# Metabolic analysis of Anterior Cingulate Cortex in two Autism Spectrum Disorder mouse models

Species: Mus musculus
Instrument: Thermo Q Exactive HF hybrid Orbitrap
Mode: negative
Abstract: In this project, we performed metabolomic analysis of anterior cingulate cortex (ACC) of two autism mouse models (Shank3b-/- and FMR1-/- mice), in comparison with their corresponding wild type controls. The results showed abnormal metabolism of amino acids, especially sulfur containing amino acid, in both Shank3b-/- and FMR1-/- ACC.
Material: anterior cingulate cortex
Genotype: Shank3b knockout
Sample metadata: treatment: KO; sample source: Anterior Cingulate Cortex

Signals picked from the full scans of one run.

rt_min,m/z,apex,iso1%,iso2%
14.58,156.6099,7.3e5,-,-
14.59,697.4736,1.2e6,-,-
14.59,302.4006,1.2e6,-,-
14.59,101.1406,5.6e5,-,-
14.60,205.1968,1.1e6,-,-
14.62,223.0291,1.3e6,-,-
14.62,668.4445,1.2e6,-,-
14.63,722.5148,9.3e5,35,-
14.63,699.4194,6.9e5,-,-
14.63,435.2034,5.7e5,-,-
14.63,834.5319,3.8e5,-,-
14.64,384.2618,1.2e6,-,-
14.64,645.4414,1.2e6,41,-
14.64,456.1944,1.1e6,-,-
14.64,489.2788,1.0e6,-,-
14.64,451.2549,5.6e5,-,-
14.64,448.2236,3.7e5,-,-
14.64,605.4294,3.3e5,-,-
14.66,557.3377,1.1e6,-,-
14.66,338.2703,7.0e5,-,-
14.66,623.4185,5.7e5,39,-
14.66,353.2160,4.5e5,-,-
14.66,146.0253,2.9e5,-,-
14.66,480.2120,2.4e5,-,-
14.66,163.0404,2.1e5,-,-
14.66,220.1796,2.0e5,-,-
14.67,465.1256,1.2e6,38,-
14.67,502.2954,1.2e6,32,-
14.67,818.5944,1.1e6,55,-
14.67,405.2119,1.0e6,29,-
14.67,608.3590,7.1e5,-,-
14.67,601.3640,6.9e5,-,-
14.67,131.9448,6.0e5,-,-
14.67,568.3269,5.9e5,-,-
14.67,594.3427,5.5e5,-,-
14.67,404.2158,4.2e5,-,-
14.67,437.2382,4.0e5,-,-
14.67,645.3916,3.8e5,-,-
14.67,167.0194,3.3e5,-,-
14.67,792.5775,3.2e5,-,-
14.67,491.1224,3.1e5,-,-
14.67,739.3952,2.5e5,-,-
14.67,128.9502,2.3e5,-,-
14.67,566.3480,2.3e5,-,-
14.67,391.1968,1.8e5,-,-
14.67,115.0769,1.5e5,-,-
14.69,498.1541,1.2e6,-,-
14.69,108.9967,1.1e6,-,-
14.69,639.3991,1.1e6,48,-
14.69,378.2194,1.1e6,-,-
14.69,399.1704,1.1e6,24,27
14.69,497.1557,9.6e5,-,-
14.69,418.2323,8.0e5,-,-
14.69,364.2040,8.0e5,-,-
14.69,168.9636,7.7e5,-,-
14.69,499.1526,6.4e5,34,-
14.69,349.2244,5.8e5,-,-
14.69,200.9898,5.4e5,-,-
14.69,559.3058,5.3e5,-,-
14.69,392.2355,5.1e5,-,-
14.69,454.2559,5.0e5,-,-
14.69,439.1833,4.6e5,-,-
14.69,391.2274,4.5e5,-,-
14.69,439.2362,4.2e5,-,-
14.69,665.3949,4.0e5,51,-
14.69,455.2112,3.9e5,-,-
14.69,453.1987,3.4e5,-,-
14.69,454.2145,3.3e5,-,-
14.69,487.1693,3.2e5,-,-
14.69,485.2261,3.2e5,-,-
14.69,757.3355,3.1e5,-,-
14.69,429.1987,3.0e5,-,-
14.69,115.9259,2.8e5,-,-
14.69,450.2588,2.7e5,-,-
14.69,424.2232,2.6e5,-,-
14.69,134.9932,2.6e5,-,-
14.69,518.2908,2.3e5,-,-
14.69,411.2048,2.3e5,-,-
14.69,505.1386,2.2e5,-,-
14.69,845.6125,2.2e5,-,-
14.69,323.2603,2.1e5,-,-
14.69,487.2232,1.9e5,-,-
14.69,632.3586,1.7e5,-,-
14.69,441.2174,1.6e5,-,-
14.69,407.2468,1.6e5,-,-
14.69,679.4117,1.5e5,-,-
14.69,521.2243,1.3e5,-,-
14.71,355.3224,9.7e5,-,-
14.71,227.2025,7.7e5,-,-
14.71,403.1961,6.2e5,-,-
14.71,425.2201,5.9e5,-,-
14.71,115.9434,5.0e5,-,-
14.71,687.4047,5.0e5,-,-
14.71,411.2529,4.9e5,-,-
14.71,182.9791,4.8e5,-,-
14.71,627.3838,3.9e5,-,-
14.71,313.2217,2.6e5,-,-
14.71,458.3498,2.5e5,-,-
14.71,456.2101,2.4e5,-,-
14.71,154.9479,1.7e5,-,-
